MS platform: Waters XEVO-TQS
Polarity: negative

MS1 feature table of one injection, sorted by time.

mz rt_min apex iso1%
362.473 3.70 2.1e6 -
362.857 3.70 2.1e6 -
156.377 3.70 1.9e6 -
225.246 3.70 1.6e6 -
223.454 3.74 6.1e6 -
334.503 3.74 5.6e6 -
260.257 3.74 3.7e6 -
161.497 3.74 3.3e6 -
360.617 3.74 3.3e6 -
136.535 3.74 3.0e6 -
189.083 3.74 2.9e6 -
189.275 3.74 2.7e6 -
162.457 3.74 2.5e6 -
159.257 3.74 2.2e6 -
262.753 3.77 3.9e6 -
159.897 3.77 3.3e6 -
260.193 3.77 3.0e6 -
221.214 3.77 3.0e6 -
253.600 3.77 2.7e6 -
225.182 3.77 2.2e6 -
221.982 3.77 2.2e6 -
263.073 3.77 2.1e6 -
162.969 3.77 1.9e6 -
260.641 3.81 5.0e6 -
260.385 3.81 4.1e6 -
334.887 3.81 3.4e6 -
358.697 3.81 2.6e6 -
358.313 3.81 2.5e6 -
223.710 3.84 5.7e6 -
262.945 3.84 3.9e6 -
159.961 3.84 3.3e6 -
187.675 3.84 2.2e6 -
488.691 3.84 1.9e6 -
334.439 3.87 5.7e6 -
262.497 3.87 3.8e6 -
221.662 3.87 3.8e6 -
488.307 3.87 3.6e6 -
162.905 3.87 3.0e6 -
314.277 3.87 2.6e6 -
360.873 3.87 2.4e6 -
337.575 3.87 2.3e6 -
234.015 3.87 2.2e6 -
438.639 3.87 2.0e6 -
255.840 3.87 1.9e6 -
162.585 3.91 3.9e6 -
262.433 3.91 3.2e6 -
159.513 3.91 3.1e6 -
233.119 3.91 2.7e6 -
488.947 3.91 2.4e6 -
336.359 3.91 2.4e6 -
257.185 3.91 2.3e6 -
336.679 3.91 2.2e6 -
260.769 3.94 4.7e6 -
334.759 3.94 4.3e6 -
527.862 3.94 3.0e6 -
358.249 3.94 2.4e6 -
189.659 3.94 2.1e6 -
189.147 3.94 1.9e6 -
330.854 3.94 1.8e6 -
262.881 3.98 3.6e6 -
159.705 3.98 3.4e6 -
221.918 3.98 3.2e6 -
221.406 3.98 3.1e6 -
360.361 3.98 3.1e6 -
221.278 3.98 2.7e6 -
280.738 3.98 2.4e6 -
262.305 4.01 3.4e6 -
360.809 4.01 2.8e6 -
360.553 4.01 2.7e6 -
346.472 4.01 2.7e6 -
490.739 4.01 2.3e6 -
438.575 4.01 2.2e6 -
262.241 4.01 2.1e6 -
360.681 4.04 4.1e6 -
488.627 4.04 3.1e6 -
314.341 4.04 2.5e6 -
218.782 4.04 2.1e6 -
397.292 4.04 1.8e6 -
362.665 4.08 3.2e6 -
280.354 4.08 3.0e6 -
360.425 4.08 2.9e6 -
235.103 4.08 1.8e6 -
260.449 4.11 4.0e6 -
334.823 4.11 3.4e6 -
167.001 4.11 2.8e6 -
59.281 4.11 2.7e6 -
358.505 4.11 2.5e6 -
280.802 4.11 2.4e6 -
225.694 4.11 2.3e6 -
314.917 4.11 2.2e6 -
408.045 4.15 3.8e6 -
189.019 4.15 2.8e6 -
260.257 4.15 2.6e6 -
358.441 4.15 2.3e6 -
259.809 4.15 2.2e6 -
410.797 4.18 6.1e6 -
529.846 4.18 4.0e6 -
280.482 4.18 2.3e6 -
314.661 4.21 3.5e6 -
314.405 4.21 2.4e6 -
213.277 4.21 2.4e6 -
162.457 4.21 1.9e6 -
412.077 4.25 4.1e6 -
408.941 4.25 3.7e6 -
231.070 4.25 3.2e6 -
162.649 4.25 3.1e6 -
234.015 4.25 3.0e6 -
136.919 4.25 2.6e6 -
159.321 4.25 2.3e6 -
221.150 4.25 2.1e6 -
531.959 4.28 3.6e6 -
532.215 4.28 3.3e6 -
410.861 4.32 6.7e6 -
334.695 4.32 4.5e6 -
236.959 4.32 4.2e6 -
334.823 4.32 3.1e6 -
333.991 4.32 3.0e6 -
527.798 4.32 2.4e6 -
410.157 4.35 7.6e6 -
188.763 4.35 3.4e6 -
334.247 4.38 4.8e6 -
329.958 4.38 4.0e6 -
530.230 4.38 3.8e6 -
136.791 4.38 2.4e6 -
68.946 4.42 5.6e6 -
412.205 4.42 4.6e6 -
527.734 4.42 3.8e6 -
531.831 4.42 3.7e6 -
527.990 4.42 3.7e6 -
528.054 4.42 3.4e6 -
532.279 4.42 2.9e6 -
531.767 4.42 2.4e6 -
410.413 4.45 9.0e6 -
408.109 4.45 5.3e6 -
412.141 4.45 5.0e6 -
530.102 4.45 3.8e6 -
221.854 4.45 3.2e6 -
253.728 4.45 3.0e6 -
328.294 4.45 3.0e6 -
360.553 4.45 2.9e6 -
412.461 4.49 6.9e6 -
412.333 4.49 6.6e6 -
312.165 4.49 5.8e6 -
529.910 4.49 4.3e6 -
262.369 4.49 3.4e6 -
233.119 4.49 3.2e6 -
202.396 4.49 2.5e6 -
408.557 4.52 6.3e6 -
408.685 4.52 5.4e6 -
408.173 4.52 5.4e6 -
527.926 4.52 3.6e6 -
259.489 4.52 3.2e6 -
236.063 4.52 3.1e6 -
314.533 4.52 2.9e6 -
438.191 4.52 2.6e6 -
230.046 4.55 5.1e6 -
223.326 4.55 4.3e6 -
528.246 4.55 3.9e6 -
528.118 4.55 3.8e6 -
260.897 4.55 3.8e6 -
69.138 4.55 3.2e6 -
529.718 4.55 3.0e6 -
410.221 4.59 8.3e6 -
410.733 4.59 8.1e6 -
410.093 4.59 6.1e6 -
408.621 4.59 6.0e6 -
68.754 4.59 4.9e6 -
257.953 4.59 3.3e6 -
528.310 4.59 3.1e6 -
188.699 4.59 2.4e6 -
410.477 4.62 9.9e6 -
410.349 4.62 7.7e6 -
408.429 4.62 7.7e6 -
410.669 4.62 7.5e6 -
408.237 4.62 6.9e6 -
68.818 4.62 4.2e6 -
314.725 4.62 3.8e6 -
261.025 4.62 3.5e6 -
528.438 4.62 3.4e6 -
397.484 4.62 3.3e6 -
313.125 4.62 3.0e6 -
314.469 4.62 2.9e6 -
281.058 4.62 2.7e6 -
408.493 4.66 6.4e6 -
408.301 4.66 6.1e6 -
412.589 4.66 5.9e6 -
260.833 4.66 5.1e6 -
410.029 4.66 4.7e6 -
408.877 4.66 4.0e6 -
262.241 4.66 3.3e6 -
169.370 4.66 3.2e6 -
412.525 4.69 6.6e6 -
412.653 4.69 6.1e6 -
408.813 4.69 5.4e6 -
262.625 4.69 4.5e6 -
529.974 4.69 4.5e6 -
259.553 4.69 3.7e6 -
280.354 4.69 3.1e6 -
530.486 4.69 3.1e6 -
530.422 4.69 3.0e6 -
